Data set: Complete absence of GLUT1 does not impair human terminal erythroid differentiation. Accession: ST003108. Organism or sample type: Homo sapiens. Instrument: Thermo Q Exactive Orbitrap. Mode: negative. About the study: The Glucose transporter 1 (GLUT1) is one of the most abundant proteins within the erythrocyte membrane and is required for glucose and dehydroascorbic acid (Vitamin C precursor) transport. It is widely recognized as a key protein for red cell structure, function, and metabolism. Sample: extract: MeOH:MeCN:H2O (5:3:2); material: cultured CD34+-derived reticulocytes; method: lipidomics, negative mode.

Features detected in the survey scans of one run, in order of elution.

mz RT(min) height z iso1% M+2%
228.1599 1.52 1.0e5 - - -
241.1807 1.52 1.0e5 - - -
161.9126 1.52 9.2e4 - - -
217.0389 1.52 8.8e4 - - -
212.1033 1.52 7.1e4 - - -
182.0814 1.52 6.7e4 - - -
126.0548 1.52 5.1e4 - - -
236.9767 1.54 1.2e5 - - -
129.0908 1.54 5.0e4 - - -
151.0502 1.54 3.7e4 - - -
153.0658 1.54 3.3e4 - - -
135.0551 1.54 2.2e4 - - -
164.0204 1.54 2.1e4 - - -
866.5377 1.55 1.2e5 - - -
256.1917 1.55 9.9e4 - - -
734.3689 1.55 4.2e4 - - -
195.1132 1.55 4.0e4 - - -
162.8923 1.55 3.9e4 - - -
240.9686 1.55 3.6e4 - - -
135.0439 1.55 3.6e4 - - -
160.8916 1.55 2.4e4 - - -
253.1810 1.55 2.2e4 - - -
162.9388 1.55 2.0e4 - - -
135.8935 1.55 1.7e4 - - -
182.8558 1.55 1.4e4 - - -
139.0751 1.55 1.4e4 - - -
200.1284 1.55 1.2e4 - - -
267.1138 1.56 9.4e4 - - -
325.1191 1.56 4.4e4 - - -
163.0602 1.56 3.2e4 - - -
793.3802 1.56 2.7e4 - - -
442.2999 1.56 2.3e4 - - -
166.0976 1.56 2.0e4 - - -
224.0315 1.56 1.9e4 - - -
253.1555 1.56 1.3e4 - - -
299.1860 1.56 1.2e4 - - -
368.9759 1.56 1.2e4 - - -
263.1652 1.57 3.1e4 - - -
180.1021 1.57 2.9e4 - - -
192.1137 1.57 2.4e4 - - -
505.9880 1.57 1.8e4 - - -
185.0923 1.57 1.8e4 - - -
1115.2118 1.57 1.5e4 - - -
212.8489 1.57 1.5e4 - - -
207.8778 1.57 1.4e4 - - -
214.1443 1.57 1.4e4 - - -
371.2433 1.57 1.0e4 - - -
178.0977 1.58 6.3e4 - - -
390.2647 1.58 5.6e4 - - -
180.8586 1.58 3.8e4 - - -
157.0346 1.58 2.2e4 - - -
299.2224 1.58 2.0e4 - - -
217.1084 1.58 1.8e4 - - -
202.0979 1.58 1.7e4 - - -
199.1081 1.58 1.5e4 - - -
159.0654 1.58 1.4e4 - - -
224.1286 1.58 1.4e4 - - -
134.0459 1.58 1.4e4 - - -
195.0767 1.58 1.3e4 - - -
477.2126 1.58 1.2e4 - - -
177.0660 1.58 1.2e4 - - -
315.0755 1.58 1.1e4 - - -
253.1420 1.59 5.3e4 - - -
172.0970 1.59 3.5e4 - - -
222.9517 1.59 1.4e4 - - -
185.9104 1.59 1.1e4 - - -
207.1133 1.59 3.5e4 - - -
193.0975 1.59 2.7e4 - - -
176.8580 1.59 1.9e4 - - -
210.1243 1.59 1.9e4 - - -
815.1767 1.59 1.3e4 - - -
259.0224 1.59 1.3e4 - - -
161.0445 1.60 1.5e5 - - -
320.2229 1.60 6.8e4 - - -
127.0864 1.60 4.2e4 - - -
174.9916 1.60 2.9e4 - - -
271.1915 1.60 2.8e4 - - -
178.8581 1.60 2.7e4 - - -
169.1224 1.60 2.6e4 - - -
283.0285 1.60 1.9e4 - - -
277.1292 1.60 1.9e4 - - -
257.1505 1.60 1.8e4 - - -
204.9033 1.60 1.6e4 - - -
218.9985 1.60 1.5e4 - - -
204.0258 1.60 1.4e4 - - -
227.1648 1.61 9.4e4 - - -
513.3064 1.61 3.5e4 - - -
195.1383 1.61 2.7e4 - - -
141.0542 1.61 1.9e4 - - -
183.0766 1.61 1.9e4 - - -
202.1078 1.61 1.7e4 - - -
295.1372 1.61 1.6e4 - - -
1175.1789 1.61 1.5e4 - - -
204.9397 1.61 1.0e4 - - -
393.2284 1.61 2.6e4 - - -
237.1308 1.61 2.2e4 - - -
356.2443 1.61 2.1e4 - - -
159.9381 1.61 1.6e4 - - -
305.0229 1.61 1.1e4 - - -
866.5384 1.62 9.7e4 1 49 -
309.1527 1.62 5.5e4 - - -
222.1243 1.62 2.8e4 - - -
277.3101 1.62 2.3e4 - - -
469.2804 1.62 2.0e4 - - -
893.1556 1.62 1.8e4 - - -
345.1680 1.62 1.5e4 - - -
393.9625 1.62 1.2e4 - - -
418.9733 1.63 8.4e4 - - -
438.2131 1.63 3.2e4 - - -
373.2496 1.63 1.8e4 - - -
140.0817 1.63 1.4e4 - - -
267.1713 1.63 1.3e4 - - -
242.1395 1.63 1.2e4 - - -
345.2069 1.63 4.8e4 - - -
375.2174 1.63 4.3e4 - - -
462.9632 1.63 4.1e4 - - -
283.1545 1.63 3.7e4 - - -
392.9765 1.63 3.7e4 - - -
271.9405 1.63 2.5e4 - - -
193.0862 1.63 2.4e4 - - -
192.1022 1.63 1.3e4 - - -
278.1713 1.64 3.2e4 - - -
277.1515 1.64 1.9e4 - - -
515.3037 1.64 1.5e4 - - -
279.1601 1.64 1.4e4 - - -
203.0929 1.64 1.1e4 - - -
236.9916 1.65 2.7e4 - - -
155.1067 1.65 2.0e4 - - -
223.1699 1.65 1.9e4 - - -
270.1460 1.65 1.8e4 - - -
161.8929 1.65 1.5e4 - - -
461.1156 1.65 1.3e4 - - -
377.1061 1.65 1.2e4 - - -
227.1074 1.65 1.2e4 - - -
451.3064 1.66 4.6e4 - - -
276.6965 1.66 4.1e4 - - -
381.2283 1.66 4.0e4 - - -
198.1129 1.66 2.5e4 - - -
338.9889 1.66 2.4e4 - - -
248.1403 1.66 2.2e4 - - -
277.2287 1.66 2.1e4 - - -
211.9187 1.66 1.5e4 - - -
284.1611 1.66 1.4e4 - - -
223.1082 1.66 1.4e4 - - -
175.0868 1.66 1.4e4 - - -
203.0288 1.66 2.4e4 - - -
229.1084 1.66 1.8e4 - - -
216.8533 1.66 1.6e4 - - -
171.0765 1.66 1.5e4 - - -
255.1603 1.66 1.4e4 - - -
134.0347 1.66 1.3e4 - - -
203.9993 1.66 1.2e4 - - -
313.1810 1.67 7.2e4 - - -
209.0926 1.67 1.9e4 - - -
139.0752 1.67 1.1e4 - - -
158.0892 1.67 1.1e4 - - -
216.9916 1.67 1.0e4 - - -
473.2180 1.68 9.2e4 1 28 -
208.9496 1.68 3.1e4 - - -
191.9831 1.69 8.7e4 - - -
197.0925 1.69 3.3e4 - - -
249.1858 1.69 2.3e4 - - -
235.1336 1.69 2.3e4 - - -
299.0061 1.69 2.1e4 - - -
257.1394 1.69 2.0e4 - - -
132.0554 1.69 2.0e4 - - -
146.0236 1.69 1.9e4 - - -
172.1050 1.69 1.9e4 - - -
142.0498 1.69 1.7e4 - - -
231.9431 1.69 1.3e4 - - -
485.2756 1.70 1.8e5 - - -
135.0648 1.70 1.5e5 - - -
495.1693 1.70 1.3e5 - - -
512.1826 1.70 1.3e5 - - -
335.2228 1.70 6.3e4 1 29 -
156.9898 1.70 5.7e4 - - -
487.2540 1.70 4.7e4 - - -
277.6637 1.70 4.5e4 - - -
220.9954 1.70 3.9e4 - - -
1028.1566 1.70 3.7e4 - - -
490.2289 1.70 3.7e4 - - -
1176.1792 1.70 2.5e4 - - -
159.1016 1.70 2.3e4 - - -
143.9902 1.70 2.2e4 - - -
343.1911 1.70 2.2e4 - - -
243.1600 1.70 2.0e4 - - -
241.1080 1.70 1.8e4 - - -
241.1555 1.70 1.8e4 - - -
289.0870 1.70 1.6e4 - - -
327.2179 1.70 1.6e4 - - -
307.0782 1.70 1.6e4 - - -
177.9673 1.70 1.6e4 - - -
174.9537 1.70 1.5e4 - - -
136.0391 1.70 1.3e4 - - -
341.2808 1.71 1.4e5 - - -
202.0256 1.71 1.2e5 - - -
221.1542 1.71 9.3e4 1 22 -
357.3123 1.71 7.3e4 - - -
317.9765 1.71 3.2e4 - - -
212.1287 1.71 2.6e4 - - -
